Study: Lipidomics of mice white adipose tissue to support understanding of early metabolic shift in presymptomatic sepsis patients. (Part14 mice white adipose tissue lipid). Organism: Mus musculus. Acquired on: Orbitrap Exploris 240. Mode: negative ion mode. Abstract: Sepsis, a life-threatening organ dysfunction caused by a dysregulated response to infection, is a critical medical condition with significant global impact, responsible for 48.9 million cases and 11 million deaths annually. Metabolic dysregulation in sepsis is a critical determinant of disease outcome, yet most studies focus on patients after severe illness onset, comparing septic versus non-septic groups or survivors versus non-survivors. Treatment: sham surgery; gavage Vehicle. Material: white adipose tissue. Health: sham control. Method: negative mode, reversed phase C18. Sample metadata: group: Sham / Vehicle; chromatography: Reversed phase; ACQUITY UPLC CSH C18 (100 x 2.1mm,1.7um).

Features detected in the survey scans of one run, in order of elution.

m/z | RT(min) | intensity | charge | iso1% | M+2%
1026.246 | 13.80 | 6.5e5 | 1 | 60 | -
1216.127 | 13.80 | 4.8e5 | - | - | -
1304.209 | 13.80 | 3.9e5 | - | - | -
1033.091 | 13.80 | 2.5e5 | - | - | -
1203.282 | 13.81 | 4.5e5 | 1 | 117 | -
787.074 | 13.81 | 3.3e5 | - | - | -
1441.190 | 13.81 | 3.0e5 | - | - | -
789.073 | 13.81 | 2.3e5 | - | - | -
1039.216 | 13.82 | 2.2e6 | 1 | 93 | 96
1323.105 | 13.82 | 7.0e5 | - | - | -
880.123 | 13.82 | 4.6e5 | - | - | -
1077.189 | 13.82 | 4.4e5 | 1 | 73 | 61
788.075 | 13.82 | 2.7e5 | - | - | -
1207.279 | 13.82 | 2.4e5 | - | - | -
1324.107 | 13.83 | 9.6e5 | 1 | 114 | 85
1176.104 | 13.83 | 3.9e5 | - | - | -
1174.112 | 13.83 | 3.1e5 | 1 | 67 | -
1075.187 | 13.83 | 2.9e5 | - | - | -
1069.277 | 13.84 | 5.9e5 | 1 | 79 | 75
1442.187 | 13.84 | 3.1e5 | 1 | 80 | -
1101.254 | 13.85 | 2.4e6 | 1 | 107 | 93
1145.093 | 13.85 | 1.9e6 | 1 | 106 | -
567.088 | 13.85 | 1.7e6 | 1 | 47 | -
1011.129 | 13.85 | 8.9e5 | - | - | -
1144.132 | 13.85 | 5.4e5 | - | - | -
638.572 | 13.85 | 4.7e5 | - | - | -
1091.221 | 13.87 | 2.7e6 | 1 | 104 | -
461.116 | 13.87 | 1.7e6 | 1 | 39 | 25
1061.242 | 13.87 | 9.8e5 | - | - | -
805.105 | 13.87 | 9.6e5 | - | - | -
893.155 | 13.87 | 9.2e5 | 1 | 77 | 72
804.106 | 13.87 | 8.8e5 | - | - | -
1037.234 | 13.87 | 7.8e5 | - | - | -
1055.048 | 13.87 | 7.5e5 | 1 | 78 | 88
1173.230 | 13.87 | 6.0e5 | - | - | -
1388.003 | 13.87 | 4.8e5 | 1 | 122 | -
508.122 | 13.87 | 3.8e5 | - | - | -
1114.229 | 13.87 | 3.4e5 | - | - | -
1125.214 | 13.87 | 3.3e5 | 1 | 76 | -
859.689 | 13.87 | 2.8e5 | - | - | -
1123.230 | 13.87 | 2.7e5 | - | - | -
1247.218 | 13.88 | 1.7e6 | 1 | 109 | -
1415.163 | 13.88 | 4.2e5 | 1 | 76 | 65
1432.118 | 13.88 | 4.0e5 | - | - | -
1379.109 | 13.88 | 3.5e5 | 1 | 132 | -
1398.032 | 13.88 | 2.8e5 | 1 | 135 | -
1166.214 | 13.88 | 2.6e5 | - | - | -
1263.137 | 13.89 | 1.7e6 | 1 | 117 | -
1164.215 | 13.89 | 7.6e5 | - | - | -
1280.293 | 13.89 | 5.4e5 | - | - | -
1472.345 | 13.89 | 5.1e5 | 1 | 100 | 84
1330.196 | 13.89 | 3.7e5 | - | - | -
1373.153 | 13.89 | 2.5e5 | - | - | -
1276.093 | 13.89 | 2.4e5 | - | - | -
1215.132 | 13.90 | 6.3e5 | - | - | -
1303.208 | 13.90 | 4.6e5 | - | - | -
1473.125 | 13.90 | 3.0e5 | - | - | -
1186.191 | 13.90 | 2.4e5 | - | - | -
1269.139 | 13.90 | 2.3e5 | - | - | -
1355.193 | 13.91 | 6.4e5 | - | - | -
1383.214 | 13.91 | 2.7e5 | - | - | -
1337.196 | 13.92 | 1.4e6 | 1 | 121 | 94
1336.198 | 13.92 | 1.0e6 | - | - | -
1387.164 | 13.92 | 6.2e5 | - | - | -
1271.223 | 13.92 | 4.8e5 | - | - | -
690.604 | 13.93 | 1.7e6 | 1 | 51 | -
1347.227 | 13.93 | 1.4e6 | - | - | -
1427.118 | 13.93 | 1.0e6 | - | - | -
1011.199 | 13.94 | 2.4e6 | 1 | 89 | 60
1326.189 | 13.94 | 1.9e6 | 1 | 125 | -
893.155 | 13.94 | 1.2e6 | - | - | -
203.074 | 13.94 | 1.0e6 | - | - | -
248.960 | 13.94 | 8.2e5 | - | - | -
312.083 | 13.94 | 8.0e5 | - | - | -
315.058 | 13.94 | 7.7e5 | - | - | -
312.332 | 13.94 | 7.6e5 | - | - | -
201.071 | 13.94 | 6.7e5 | - | - | -
227.496 | 13.94 | 5.6e5 | - | - | -
1071.168 | 13.94 | 5.3e5 | - | - | -
653.089 | 13.94 | 4.9e5 | - | - | -
730.178 | 13.94 | 4.1e5 | - | - | -
1026.251 | 13.95 | 2.4e6 | 1 | 82 | 63
1248.500 | 13.95 | 2.2e6 | - | - | -
299.044 | 13.95 | 1.7e6 | - | - | -
1102.187 | 13.95 | 1.7e6 | - | - | -
1273.303 | 13.95 | 1.7e6 | 1 | 117 | 96
935.112 | 13.95 | 1.5e6 | - | - | -
895.155 | 13.95 | 7.0e5 | - | - | -
664.588 | 13.95 | 6.2e5 | - | - | -
491.359 | 13.95 | 3.6e5 | - | - | -
1101.261 | 13.96 | 2.3e6 | 1 | 104 | 77
936.110 | 13.96 | 1.6e6 | 1 | 73 | 37
1349.207 | 13.96 | 1.0e6 | - | - | -
227.492 | 13.96 | 5.9e5 | - | - | -
939.109 | 13.96 | 5.7e5 | - | - | -
1346.223 | 13.97 | 9.3e5 | - | - | -
1348.223 | 13.98 | 1.0e6 | - | - | -
1149.093 | 13.98 | 9.4e5 | - | - | -
671.099 | 13.99 | 1.1e6 | - | - | -
672.101 | 13.99 | 7.6e5 | 1 | 68 | -
1323.109 | 13.99 | 5.4e5 | 1 | 131 | -
325.184 | 13.99 | 5.2e5 | - | - | -
1252.068 | 13.99 | 4.2e5 | 1 | 88 | -
1280.300 | 13.99 | 3.8e5 | - | - | -
1010.131 | 13.99 | 3.4e5 | - | - | -
1298.111 | 13.99 | 3.1e5 | - | - | -
1057.046 | 13.99 | 3.1e5 | - | - | -
1181.177 | 14.01 | 1.0e6 | - | - | -
1183.269 | 14.01 | 9.2e5 | 1 | 64 | 75
1194.159 | 14.01 | 8.8e5 | 1 | 100 | 70
1206.068 | 14.01 | 8.0e5 | 1 | 97 | -
1355.191 | 14.01 | 7.4e5 | - | - | -
1303.208 | 14.01 | 5.5e5 | 1 | 73 | -
1184.128 | 14.01 | 5.3e5 | 1 | 105 | -
1205.068 | 14.01 | 5.2e5 | - | - | -
1111.308 | 14.01 | 4.5e5 | - | - | -
1296.115 | 14.01 | 3.8e5 | - | - | -
1209.059 | 14.01 | 3.8e5 | - | - | -
1380.219 | 14.01 | 3.7e5 | 1 | 120 | 101
1131.134 | 14.01 | 3.5e5 | 1 | 107 | -
727.107 | 14.01 | 3.1e5 | - | - | -
594.123 | 14.01 | 2.9e5 | - | - | -
1202.193 | 14.02 | 5.8e5 | - | - | -
1193.158 | 14.02 | 4.4e5 | - | - | -
1133.133 | 14.03 | 4.4e5 | 1 | 59 | -
995.078 | 14.04 | 1.2e6 | - | - | -
858.668 | 14.04 | 3.2e5 | - | - | -
1233.260 | 14.05 | 1.7e6 | 1 | 122 | -
997.076 | 14.05 | 1.3e6 | 1 | 57 | 37
996.078 | 14.05 | 1.2e6 | - | - | -
1043.082 | 14.05 | 3.7e5 | - | - | -
465.111 | 14.05 | 2.9e5 | - | - | -
1041.084 | 14.05 | 2.6e5 | 1 | 101 | -
1082.243 | 14.05 | 2.5e5 | 1 | 96 | 102
389.076 | 14.05 | 2.4e5 | - | - | -
1015.089 | 14.05 | 2.3e5 | - | - | -
1154.163 | 14.06 | 1.7e6 | 1 | 104 | 101
1122.238 | 14.06 | 6.2e5 | 1 | 85 | -
1114.227 | 14.06 | 3.6e5 | - | - | -
806.104 | 14.06 | 3.4e5 | - | - | -
1330.037 | 14.06 | 2.9e5 | 1 | 91 | 96
1013.089 | 14.06 | 2.8e5 | - | - | -
1146.136 | 14.07 | 2.0e6 | 1 | 69 | 46
1144.133 | 14.07 | 1.5e6 | 1 | 94 | -
748.135 | 14.07 | 1.3e6 | 1 | 31 | -
1125.210 | 14.07 | 6.3e5 | 1 | 100 | 89
811.126 | 14.07 | 3.4e5 | 1 | 59 | -
637.589 | 14.07 | 3.3e5 | 1 | 32 | -
1405.126 | 14.10 | 3.4e5 | 1 | 59 | 67
1184.200 | 14.10 | 3.1e5 | - | - | -
1340.071 | 14.10 | 2.3e5 | - | - | -
1181.202 | 14.12 | 5.4e5 | - | - | -
1277.298 | 14.12 | 5.2e5 | 1 | 102 | 104
1402.227 | 14.12 | 2.4e5 | - | - | -
720.371 | 14.12 | 2.4e5 | - | - | -
1229.204 | 14.14 | 1.9e6 | 1 | 96 | 96
1206.097 | 14.14 | 1.0e6 | 1 | 69 | 50
936.112 | 14.14 | 8.6e5 | 1 | 92 | 42
935.111 | 14.14 | 8.1e5 | - | - | -
1214.128 | 14.14 | 7.8e5 | 1 | 105 | 109
1415.157 | 14.14 | 7.5e5 | - | - | -
1204.099 | 14.14 | 7.1e5 | - | - | -
1139.241 | 14.14 | 4.8e5 | 1 | 68 | 84
1225.222 | 14.14 | 3.6e5 | 1 | 77 | 71
1174.206 | 14.14 | 2.7e5 | - | - | -
1153.189 | 14.15 | 2.5e6 | 1 | 84 | 57
1151.193 | 14.15 | 1.7e6 | 1 | 105 | -
1180.183 | 14.15 | 9.5e5 | - | - | -
1150.143 | 14.15 | 7.6e5 | - | - | -
1185.186 | 14.15 | 5.0e5 | 1 | 98 | 59
1401.230 | 14.15 | 4.3e5 | - | - | -
1183.197 | 14.15 | 4.0e5 | - | - | -
1140.109 | 14.15 | 3.2e5 | 1 | 74 | 99
1421.176 | 14.15 | 2.7e5 | 1 | 123 | -
1345.161 | 14.16 | 6.0e5 | 1 | 81 | 58
1344.161 | 14.16 | 4.3e5 | - | - | -
1343.159 | 14.16 | 2.9e5 | - | - | -
1243.237 | 14.17 | 1.5e6 | 1 | 74 | 66
1242.237 | 14.17 | 1.0e6 | - | - | -
1319.256 | 14.17 | 9.3e5 | 1 | 127 | 98
1241.237 | 14.17 | 8.3e5 | - | - | -
389.077 | 14.17 | 7.3e5 | - | - | -
997.076 | 14.17 | 7.3e5 | 1 | 76 | -
1372.163 | 14.17 | 6.9e5 | 1 | 65 | 36
206.973 | 14.17 | 6.7e5 | - | - | -
1260.174 | 14.17 | 5.1e5 | - | - | -
1286.194 | 14.17 | 4.8e5 | 1 | 68 | 41
435.082 | 14.17 | 4.4e5 | - | - | -
1224.131 | 14.17 | 4.0e5 | - | - | -
1296.137 | 14.17 | 3.8e5 | - | - | -
1284.195 | 14.17 | 3.7e5 | 1 | 101 | -
1041.084 | 14.17 | 3.0e5 | 1 | 92 | 86
1295.136 | 14.17 | 2.6e5 | - | - | -
1283.195 | 14.17 | 2.6e5 | - | - | -
611.133 | 14.18 | 6.7e5 | 1 | 57 | 56
1363.209 | 14.18 | 3.7e5 | - | - | -
521.083 | 14.19 | 2.3e6 | 1 | 49 | 30
1143.205 | 14.19 | 8.8e5 | 1 | 97 | 109
1072.168 | 14.19 | 4.9e5 | 1 | 95 | 63
1101.190 | 14.20 | 1.7e6 | 1 | 63 | 33
1145.095 | 14.20 | 1.5e6 | 1 | 89 | 103
1420.243 | 14.20 | 8.6e5 | - | - | -
1193.099 | 14.20 | 7.4e5 | 1 | 60 | -
1406.186 | 14.20 | 7.2e5 | 1 | 49 | -
595.099 | 14.20 | 7.2e5 | - | - | -
1009.130 | 14.20 | 6.5e5 | 1 | 88 | 90
1191.100 | 14.20 | 4.8e5 | 1 | 114 | -
1464.199 | 14.20 | 3.9e5 | - | - | -
597.100 | 14.20 | 3.0e5 | - | - | -
1261.346 | 14.20 | 2.6e5 | - | - | -
1264.243 | 14.20 | 2.5e5 | - | - | -
1084.151 | 14.20 | 2.4e5 | - | - | -
731.177 | 14.20 | 2.3e5 | - | - | -
1353.191 | 14.21 | 2.3e6 | - | - | -
1414.152 | 14.21 | 2.2e6 | 1 | 98 | 77
1099.272 | 14.21 | 1.8e6 | 1 | 104 | 104
242.943 | 14.21 | 9.4e5 | - | - | -
729.178 | 14.21 | 6.7e5 | - | - | -
304.914 | 14.21 | 5.5e5 | - | - | -
330.588 | 14.21 | 5.4e5 | - | - | -
1355.304 | 14.21 | 5.3e5 | 1 | 100 | -
672.100 | 14.21 | 5.2e5 | 1 | 52 | -
201.071 | 14.21 | 4.3e5 | - | - | -
1327.106 | 14.21 | 3.6e5 | - | - | -
793.143 | 14.21 | 3.4e5 | - | - | -
1315.194 | 14.21 | 2.6e5 | - | - | -
508.876 | 14.21 | 2.5e5 | - | - | -
298.047 | 14.22 | 2.3e6 | - | - | -
1402.182 | 14.22 | 2.0e6 | 1 | 84 | -
789.144 | 14.22 | 2.0e6 | 1 | 70 | 64
1323.114 | 14.22 | 1.8e6 | 1 | 86 | 55
203.087 | 14.22 | 1.8e6 | - | - | -
1347.324 | 14.22 | 1.5e6 | 1 | 109 | -
1321.536 | 14.22 | 1.5e6 | - | - | -
299.043 | 14.22 | 1.4e6 | - | - | -
1413.148 | 14.22 | 1.3e6 | - | - | -
951.234 | 14.22 | 1.2e6 | 1 | 87 | 86
1336.303 | 14.22 | 7.2e5 | - | - | -
1346.312 | 14.22 | 7.1e5 | - | - | -
671.099 | 14.22 | 6.8e5 | - | - | -
330.838 | 14.22 | 6.0e5 | - | - | -
803.196 | 14.22 | 5.9e5 | - | - | -
1334.307 | 14.22 | 5.5e5 | 1 | 93 | -
1366.215 | 14.22 | 5.3e5 | - | - | -
804.197 | 14.22 | 5.1e5 | 1 | 81 | -
1378.243 | 14.22 | 4.5e5 | - | - | -
331.087 | 14.22 | 4.4e5 | - | - | -
226.966 | 14.22 | 3.9e5 | - | - | -
227.493 | 14.22 | 3.9e5 | - | - | -
1060.242 | 14.22 | 3.8e5 | - | - | -
330.338 | 14.22 | 3.6e5 | - | - | -
1437.204 | 14.22 | 3.4e5 | - | - | -
582.880 | 14.22 | 2.6e5 | - | - | -
445.084 | 14.23 | 1.7e6 | - | - | -
203.074 | 14.23 | 7.0e5 | - | - | -
1474.126 | 14.23 | 6.7e5 | 1 | 131 | 109
1375.251 | 14.23 | 6.0e5 | 1 | 108 | -
949.164 | 14.23 | 5.3e5 | - | - | -
1438.164 | 14.23 | 4.4e5 | - | - | -
447.082 | 14.23 | 4.2e5 | - | - | -
1379.229 | 14.23 | 3.5e5 | - | - | -
878.215 | 14.23 | 3.4e5 | - | - | -
679.607 | 14.23 | 3.3e5 | - | - | -
879.214 | 14.23 | 3.1e5 | - | - | -
1337.267 | 14.25 | 1.7e6 | - | - | -
1129.263 | 14.25 | 1.3e6 | 1 | 90 | 79
1428.116 | 14.25 | 1.1e6 | 1 | 118 | 108
817.157 | 14.25 | 5.0e5 | 1 | 60 | 59
1473.124 | 14.25 | 4.1e5 | - | - | -
1490.084 | 14.25 | 3.3e5 | - | - | -
1042.212 | 14.25 | 2.6e5 | - | - | -
952.163 | 14.25 | 2.3e5 | - | - | -
859.690 | 14.26 | 2.3e6 | 1 | 49 | 16
1404.182 | 14.26 | 1.4e6 | 1 | 79 | -
927.678 | 14.26 | 4.6e5 | 1 | 51 | -
1428.326 | 14.26 | 3.2e5 | - | - | -
728.109 | 14.26 | 2.7e5 | - | - | -
1412.212 | 14.27 | 1.9e6 | - | - | -
1410.215 | 14.27 | 1.0e6 | 1 | 129 | -
1243.241 | 14.27 | 4.8e5 | 1 | 78 | 71
1329.193 | 14.27 | 4.2e5 | 1 | 80 | 44
1174.291 | 14.27 | 3.9e5 | 1 | 110 | 65
596.101 | 14.28 | 4.2e5 | - | - | -
1287.186 | 14.28 | 3.6e5 | - | - | -
1242.238 | 14.28 | 3.0e5 | - | - | -
1319.258 | 14.28 | 2.6e5 | 1 | 110 | -
893.155 | 14.29 | 2.2e6 | 1 | 86 | 75
1363.209 | 14.29 | 8.7e5 | - | - | -
1444.248 | 14.29 | 8.2e5 | 1 | 121 | 93
1326.199 | 14.29 | 7.9e5 | - | - | -
1325.202 | 14.29 | 4.7e5 | - | - | -
872.682 | 14.29 | 4.0e5 | - | - | -
1181.175 | 14.29 | 3.2e5 | - | - | -
685.544 | 14.29 | 2.4e5 | - | - | -
1328.196 | 14.30 | 7.4e5 | - | - | -
1283.193 | 14.30 | 4.2e5 | - | - | -
1343.256 | 14.30 | 2.9e5 | - | - | -
1472.346 | 14.30 | 2.4e5 | 1 | 121 | 75
803.105 | 14.31 | 8.2e5 | - | - | -
1143.206 | 14.31 | 8.1e5 | 1 | 109 | 108
235.926 | 14.31 | 6.7e5 | - | - | -
1276.213 | 14.31 | 6.3e5 | 1 | 119 | -
805.105 | 14.31 | 5.1e5 | 1 | 63 | 35
1481.141 | 14.31 | 3.7e5 | 1 | 85 | 99
1257.287 | 14.32 | 9.3e5 | 1 | 115 | -
1258.151 | 14.32 | 6.6e5 | 1 | 99 | 95
1359.186 | 14.32 | 5.0e5 | 1 | 56 | -
311.169 | 14.32 | 4.7e5 | - | - | -
1286.240 | 14.32 | 4.1e5 | 1 | 116 | 106
1185.325 | 14.32 | 3.9e5 | 1 | 96 | 73
371.066 | 14.32 | 3.1e5 | - | - | -
1270.177 | 14.33 | 7.0e5 | 1 | 76 | 51
1256.147 | 14.33 | 3.5e5 | 1 | 98 | -
339.200 | 14.33 | 2.7e5 | - | - | -
1406.120 | 14.33 | 2.4e5 | 1 | 75 | -
1307.277 | 14.35 | 1.2e6 | 1 | 128 | -
1345.161 | 14.38 | 8.2e5 | 1 | 101 | 71
1404.185 | 14.38 | 2.5e5 | - | - | -
1349.156 | 14.38 | 2.4e5 | 1 | 53 | -
1421.170 | 14.39 | 5.7e5 | 1 | 122 | -
1343.161 | 14.39 | 5.0e5 | 1 | 122 | -
1385.273 | 14.39 | 4.4e5 | 1 | 80 | 56
1434.039 | 14.39 | 2.3e5 | 1 | 118 | -
206.973 | 14.40 | 6.4e5 | - | - | -
682.591 | 14.40 | 5.2e5 | 1 | 59 | 42
1444.080 | 14.40 | 4.3e5 | 1 | 75 | 68
692.620 | 14.41 | 2.0e6 | 1 | 50 | 12
709.610 | 14.41 | 3.1e5 | 1 | 43 | -
1436.215 | 14.41 | 2.7e5 | - | - | -
1442.079 | 14.41 | 2.5e5 | 1 | 115 | -
666.604 | 14.43 | 8.9e5 | 1 | 49 | -
1357.281 | 14.43 | 5.6e5 | 1 | 72 | -
1287.192 | 14.43 | 4.8e5 | 1 | 50 | -
1223.225 | 14.43 | 3.9e5 | - | - | -
1279.281 | 14.43 | 2.8e5 | 1 | 115 | -
1476.210 | 14.44 | 1.3e6 | 1 | 101 | -
1475.213 | 14.44 | 8.3e5 | - | - | -
1303.240 | 14.44 | 6.0e5 | 1 | 65 | 55
1480.201 | 14.44 | 5.2e5 | - | - | -
1224.226 | 14.44 | 5.0e5 | 1 | 118 | 90
1301.243 | 14.44 | 4.2e5 | - | - | -
1457.204 | 14.45 | 1.7e6 | 1 | 113 | -
1254.214 | 14.45 | 7.8e5 | - | - | -
1372.164 | 14.45 | 7.2e5 | 1 | 57 | 38
1470.315 | 14.45 | 5.4e5 | - | - | -
1443.233 | 14.45 | 5.2e5 | - | - | -
746.137 | 14.45 | 4.2e5 | - | - | -
1432.112 | 14.45 | 4.1e5 | - | - | -
1270.235 | 14.45 | 3.3e5 | - | - | -
1268.142 | 14.45 | 2.4e5 | - | - | -
1325.108 | 14.45 | 2.4e5 | - | - | -
1101.272 | 14.46 | 2.7e6 | 1 | 63 | 39
1463.332 | 14.46 | 1.6e6 | - | - | -
1367.149 | 14.46 | 1.4e6 | - | - | -
298.046 | 14.46 | 1.4e6 | - | - | -
1396.121 | 14.46 | 1.2e6 | - | - | -
1173.289 | 14.46 | 1.2e6 | 1 | 115 | 107
299.044 | 14.46 | 1.1e6 | - | - | -
1396.575 | 14.46 | 1.1e6 | 1 | 118 | -
1396.528 | 14.46 | 9.9e5 | 1 | 87 | -
875.145 | 14.46 | 8.0e5 | 1 | 74 | 85
1395.574 | 14.46 | 7.8e5 | - | - | -
1399.569 | 14.46 | 6.5e5 | - | - | -
310.931 | 14.46 | 5.4e5 | - | - | -
952.235 | 14.46 | 4.9e5 | 1 | 87 | 71
895.154 | 14.46 | 4.8e5 | - | - | -
203.074 | 14.46 | 4.5e5 | - | - | -
349.343 | 14.46 | 4.1e5 | - | - | -
1408.324 | 14.46 | 4.0e5 | 1 | 113 | -
206.997 | 14.46 | 3.8e5 | - | - | -
1448.238 | 14.46 | 3.6e5 | 1 | 52 | -
1352.122 | 14.46 | 3.6e5 | - | - | -
1083.150 | 14.46 | 3.1e5 | - | - | -
1057.046 | 14.46 | 3.1e5 | - | - | -
1430.333 | 14.46 | 3.0e5 | - | - | -
201.071 | 14.46 | 2.7e5 | - | - | -
1099.272 | 14.47 | 2.4e6 | 1 | 97 | -
1464.331 | 14.47 | 2.4e6 | - | - | -
1277.099 | 14.47 | 2.1e6 | - | - | -
965.194 | 14.47 | 1.7e6 | 1 | 96 | 91
203.087 | 14.47 | 1.3e6 | - | - | -
1421.347 | 14.47 | 1.0e6 | 1 | 136 | -
1358.185 | 14.47 | 1.0e6 | - | - | -
1025.251 | 14.47 | 9.8e5 | 1 | 86 | 69
378.918 | 14.47 | 7.5e5 | - | - | -
877.214 | 14.47 | 7.3e5 | 1 | 82 | 83
1463.203 | 14.47 | 6.3e5 | 1 | 56 | -
803.196 | 14.47 | 5.8e5 | 1 | 78 | 69
1263.142 | 14.47 | 5.2e5 | - | - | -
446.905 | 14.47 | 3.9e5 | - | - | -
1451.268 | 14.47 | 3.6e5 | - | - | -
1241.142 | 14.47 | 3.4e5 | - | - | -
440.889 | 14.47 | 3.2e5 | - | - | -
349.093 | 14.47 | 3.1e5 | - | - | -
349.592 | 14.47 | 2.8e5 | - | - | -
582.880 | 14.47 | 2.6e5 | - | - | -
1490.289 | 14.47 | 2.4e5 | - | - | -
1368.151 | 14.49 | 2.0e6 | 1 | 95 | 83
1299.221 | 14.49 | 6.1e5 | - | - | -
514.893 | 14.49 | 4.6e5 | - | - | -
